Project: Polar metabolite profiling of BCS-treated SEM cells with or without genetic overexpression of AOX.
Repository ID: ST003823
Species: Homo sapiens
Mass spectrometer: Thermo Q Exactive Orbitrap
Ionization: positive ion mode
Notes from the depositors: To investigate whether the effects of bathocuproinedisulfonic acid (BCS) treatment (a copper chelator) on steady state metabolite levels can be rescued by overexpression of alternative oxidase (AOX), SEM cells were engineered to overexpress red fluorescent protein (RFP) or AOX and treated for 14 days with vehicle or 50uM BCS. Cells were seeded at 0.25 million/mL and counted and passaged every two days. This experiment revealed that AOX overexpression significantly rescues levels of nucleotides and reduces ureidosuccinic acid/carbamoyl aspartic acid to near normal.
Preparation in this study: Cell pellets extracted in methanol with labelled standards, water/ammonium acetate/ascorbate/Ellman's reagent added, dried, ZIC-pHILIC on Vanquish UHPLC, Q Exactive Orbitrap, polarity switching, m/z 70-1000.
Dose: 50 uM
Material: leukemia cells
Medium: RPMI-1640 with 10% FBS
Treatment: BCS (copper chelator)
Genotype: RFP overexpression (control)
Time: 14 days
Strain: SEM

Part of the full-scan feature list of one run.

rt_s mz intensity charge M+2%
375 71.085 4.0e4 - -
376 184.006 1.8e5 - -
376 90.055 9.5e4 - -
376 383.215 4.9e4 - -
376 392.010 4.1e4 - -
378 131.162 1.3e5 - -
378 432.053 7.2e4 - -
378 145.072 6.9e4 - -
378 247.087 5.7e4 - -
378 164.091 4.9e4 - -
378 438.376 4.5e4 - -
378 279.179 4.3e4 - -
378 394.350 4.0e4 - -
378 168.138 3.9e4 - -
378 213.148 3.4e4 - -
379 384.293 5.8e4 - -
379 631.046 5.3e4 - -
379 91.054 4.4e4 - -
379 216.195 4.4e4 - -
379 703.567 3.5e4 - -
381 160.017 3.0e5 - -
381 248.148 6.1e4 - -
381 138.076 6.0e4 - -
381 216.086 5.3e4 - -
381 782.951 5.1e4 - -
381 233.174 4.4e4 - -
381 533.442 4.3e4 - -
381 396.196 4.1e4 - -
382 156.078 1.8e5 - -
382 138.054 1.3e5 - -
382 150.051 8.4e4 - -
384 203.102 2.0e5 - -
384 159.091 1.7e5 - -
384 144.080 1.3e5 - -
384 804.936 1.2e5 1 -
384 132.080 1.1e5 - -
384 157.064 6.5e4 - -
384 91.039 5.8e4 - -
384 515.411 4.7e4 - -
384 240.152 4.6e4 - -
